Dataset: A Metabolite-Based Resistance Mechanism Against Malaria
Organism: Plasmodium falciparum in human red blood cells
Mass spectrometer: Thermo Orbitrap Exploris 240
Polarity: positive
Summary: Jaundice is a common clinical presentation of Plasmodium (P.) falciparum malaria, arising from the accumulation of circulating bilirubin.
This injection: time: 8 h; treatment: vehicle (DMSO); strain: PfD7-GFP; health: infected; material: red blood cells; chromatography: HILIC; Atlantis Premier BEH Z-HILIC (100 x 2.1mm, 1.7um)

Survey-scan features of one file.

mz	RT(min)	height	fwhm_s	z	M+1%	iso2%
689.455	0.78	1.2e5	6	2	86	-
829.530	0.78	1.2e5	6	2	91	-
755.494	0.78	1.1e5	6	2	79	-
473.264	0.78	1.1e5	5	-	-	-
299.182	0.78	1.0e5	4	-	-	-
558.420	0.78	1.0e5	5	-	-	-
777.507	0.78	9.9e4	6	2	83	-
330.263	0.78	8.9e4	6	-	-	-
301.154	0.78	8.7e4	5	-	-	-
645.428	0.78	7.8e4	6	2	73	-
799.520	0.78	7.7e4	5	2	87	-
851.543	0.78	7.2e4	6	2	67	-
435.212	0.78	7.1e4	5	-	-	-
298.274	0.78	7.0e4	10	-	-	-
661.156	0.78	6.9e4	5	-	-	-
316.248	0.78	6.8e4	5	-	-	-
269.128	0.80	5.9e5	5	1	17	-
254.102	0.80	5.6e5	6	1	11	-
697.452	0.80	3.8e5	6	2	70	-
442.337	0.80	3.7e5	6	1	28	-
653.426	0.80	2.6e5	6	2	66	-
785.504	0.80	2.2e5	6	2	81	-
625.178	0.80	2.2e5	8	1	42	49
271.107	0.80	1.7e5	4	-	-	-
178.086	0.80	1.6e5	5	-	-	-
331.128	0.80	1.4e5	7	-	-	-
807.517	0.80	1.4e5	6	2	95	-
210.112	0.80	1.4e5	4	-	-	-
587.387	0.80	1.1e5	6	2	63	-
293.196	0.80	9.5e4	4	-	-	-
158.154	0.80	9.4e4	13	-	-	-
338.253	0.80	8.3e4	9	-	-	-
382.279	0.80	7.7e4	5	-	-	-
310.222	0.80	7.4e4	8	-	-	-
302.232	0.80	7.2e4	5	-	-	-
384.295	0.81	4.8e5	5	1	19	-
392.218	0.81	2.6e5	5	1	26	-
255.112	0.81	1.8e5	7	-	-	-
324.238	0.81	1.7e5	5	-	-	-
480.213	0.81	1.4e5	6	-	-	-
369.142	0.81	1.4e5	5	-	-	-
367.268	0.81	1.3e5	5	-	-	-
404.206	0.81	1.3e5	6	1	37	-
361.175	0.81	1.1e5	6	-	-	-
344.243	0.81	9.6e4	5	-	-	-
198.112	0.81	9.1e4	6	-	-	-
330.227	0.81	9.1e4	6	-	-	-
629.173	0.81	6.8e4	6	-	-	-
375.155	0.83	4.8e5	7	1	24	-
80.049	0.83	4.7e5	7	-	-	-
99.100	0.83	3.6e5	6	-	-	-
214.180	0.83	3.4e5	4	-	-	-
182.154	0.83	2.1e5	4	-	-	-
82.065	0.83	1.9e5	6	-	-	-
478.196	0.83	9.2e4	7	-	-	-
389.170	0.83	7.8e4	8	-	-	-
481.217	0.83	7.7e4	5	-	-	-
227.128	0.83	7.5e4	5	-	-	-
448.186	0.83	7.2e4	4	-	-	-
345.144	0.84	5.8e5	5	1	17	-
326.253	0.84	5.8e5	4	-	-	-
244.190	0.84	3.7e5	5	-	-	-
184.097	0.84	3.6e5	4	-	-	-
194.081	0.84	3.2e5	7	-	-	-
272.113	0.84	3.1e5	6	-	-	-
226.180	0.84	3.1e5	5	-	-	-
200.164	0.84	2.9e5	5	-	-	-
152.070	0.84	2.0e5	4	-	-	-
249.169	0.84	1.8e5	4	-	-	-
479.205	0.84	1.7e5	6	-	-	-
207.159	0.84	1.6e5	4	-	-	-
354.285	0.84	1.5e5	5	-	-	-
268.212	0.84	8.7e4	8	-	-	-
180.102	0.84	8.6e4	9	-	-	-
296.243	0.86	3.1e5	4	-	-	-
377.170	0.86	2.3e5	6	-	-	-
295.211	0.86	2.1e5	4	-	-	-
624.170	0.86	1.3e5	7	-	-	-
230.175	0.86	1.2e5	5	-	-	-
312.238	0.86	9.8e4	4	-	-	-
540.233	0.86	9.5e4	6	-	-	-
242.284	0.86	8.5e4	6	-	-	-
288.180	0.86	8.3e4	6	-	-	-
325.248	0.86	8.3e4	5	-	-	-
317.149	0.86	7.3e4	6	-	-	-
172.133	0.87	5.0e5	6	1	12	-
317.113	0.87	3.6e5	4	-	-	-
242.102	0.87	3.6e5	6	-	-	-
450.357	0.87	2.3e5	4	-	-	-
186.149	0.87	2.0e5	5	-	-	-
285.123	0.87	1.9e5	4	-	-	-
240.086	0.87	1.9e5	7	-	-	-
116.107	0.87	1.3e5	9	-	-	-
405.165	0.87	1.2e5	7	-	-	-
524.202	0.87	1.1e5	5	-	-	-
377.134	0.87	1.1e5	4	-	-	-
496.207	0.87	9.3e4	6	-	-	-
422.228	0.87	8.6e4	4	-	-	-
398.326	0.89	5.8e5	4	-	-	-
423.275	0.89	5.0e5	5	-	-	-
445.288	0.89	3.5e5	4	2	46	-
378.202	0.89	3.2e5	3	-	-	-
467.301	0.89	2.8e5	6	-	-	-
198.149	0.89	2.5e5	4	-	-	-
355.126	0.89	2.0e5	4	-	-	-
528.233	0.89	2.0e5	4	-	-	-
216.159	0.89	1.7e5	3	-	-	-
421.160	0.89	1.7e5	4	-	-	-
228.123	0.89	1.3e5	4	-	-	-
494.192	0.89	1.2e5	4	-	-	-
460.293	0.89	1.0e5	4	-	-	-
504.319	0.89	8.4e4	4	-	-	-
296.206	0.89	7.8e4	5	-	-	-
577.366	0.89	7.4e4	6	-	-	-
237.169	0.90	5.7e5	3	-	-	-
270.191	0.90	5.7e5	3	-	-	-
696.437	0.90	5.6e5	4	-	-	-
379.248	0.90	4.3e5	4	2	52	-
230.248	0.90	4.3e5	5	-	-	-
391.150	0.90	4.3e5	4	-	-	-
244.118	0.90	3.9e5	5	-	-	-
648.379	0.90	3.4e5	3	-	-	-
298.186	0.90	3.4e5	5	-	-	-
738.447	0.90	3.3e5	5	2	58	-
692.405	0.90	3.1e5	3	-	-	-
363.155	0.90	2.6e5	8	-	-	-
650.438	0.90	2.6e5	4	-	-	-
226.107	0.90	2.4e5	3	-	-	-
740.463	0.90	2.3e5	4	-	-	-
254.160	0.90	2.1e5	5	-	-	-
421.259	0.90	2.1e5	4	-	-	-
154.086	0.90	1.9e5	4	-	-	-
760.461	0.90	1.8e5	6	2	113	-
326.217	0.90	1.8e5	4	-	-	-
312.201	0.90	1.8e5	3	-	-	-
423.176	0.90	1.8e5	3	-	-	-
228.268	0.90	1.6e5	7	-	-	-
443.272	0.90	1.6e5	5	-	-	-
409.160	0.90	1.5e5	5	-	-	-
342.212	0.90	1.5e5	5	-	-	-
232.118	0.90	1.5e5	4	-	-	-
267.180	0.90	1.2e5	4	-	-	-
386.238	0.90	8.9e4	5	-	-	-
650.395	0.92	5.6e5	5	2	96	-
672.409	0.92	5.6e5	5	2	81	-
198.160	0.92	5.2e5	4	-	-	-
133.086	0.92	5.1e5	3	-	-	-
284.206	0.92	5.1e5	4	-	-	-
518.316	0.92	4.8e5	4	1	18	-
540.330	0.92	4.7e5	4	2	44	-
170.117	0.92	4.5e5	4	-	-	-
243.206	0.92	4.4e5	4	-	-	-
694.421	0.92	4.4e5	6	2	77	-
716.434	0.92	4.3e5	4	2	57	-
223.154	0.92	4.2e5	4	-	-	-
282.191	0.92	4.1e5	5	-	-	-
494.360	0.92	3.9e5	3	-	-	-
508.376	0.92	3.5e5	3	-	-	-
316.212	0.92	3.5e5	5	-	-	-
500.289	0.92	3.5e5	3	-	-	-
125.107	0.92	3.5e5	4	-	-	-
604.353	0.92	3.4e5	4	-	-	-
214.107	0.92	3.3e5	4	-	-	-
510.355	0.92	3.1e5	3	-	-	-
139.123	0.92	3.1e5	4	-	-	-
347.123	0.92	3.0e5	3	-	-	-
122.096	0.92	2.9e5	5	-	-	-
202.180	0.92	2.8e5	6	-	-	-
514.305	0.92	2.6e5	3	-	-	-
188.128	0.92	2.4e5	4	-	-	-
230.102	0.92	2.4e5	4	-	-	-
274.201	0.92	2.2e5	4	-	-	-
200.092	0.92	2.0e5	4	-	-	-
328.233	0.92	2.0e5	4	-	-	-
222.149	0.92	1.8e5	6	-	-	-
379.150	0.92	1.8e5	8	-	-	-
474.290	0.92	1.7e5	4	-	-	-
228.232	0.92	1.7e5	4	-	-	-
246.097	0.92	1.6e5	6	-	-	-
238.165	0.92	1.5e5	4	-	-	-
182.190	0.92	1.5e5	3	-	-	-
518.818	0.92	1.4e5	4	2	62	-
228.086	0.92	1.2e5	5	-	-	-
258.170	0.92	1.2e5	4	-	-	-
594.376	0.92	1.2e5	3	-	-	-
244.154	0.92	1.2e5	4	-	-	-
782.473	0.92	9.7e4	5	-	-	-
216.195	0.92	9.0e4	6	-	-	-
430.264	0.92	8.0e4	4	-	-	-
318.227	0.92	7.5e4	8	-	-	-
527.660	0.92	7.2e4	6	-	-	-
190.979	0.93	4.8e5	3	-	-	-
185.983	0.93	4.4e5	7	-	-	-
184.144	0.93	3.1e5	3	-	-	-
186.981	0.93	2.4e5	7	-	-	-
167.013	0.93	1.8e5	5	-	-	-
125.986	0.93	1.6e5	5	-	-	-
627.329	0.93	1.6e5	3	-	-	-
149.953	0.93	1.5e5	3	-	-	-
284.187	0.93	1.4e5	10	-	-	-
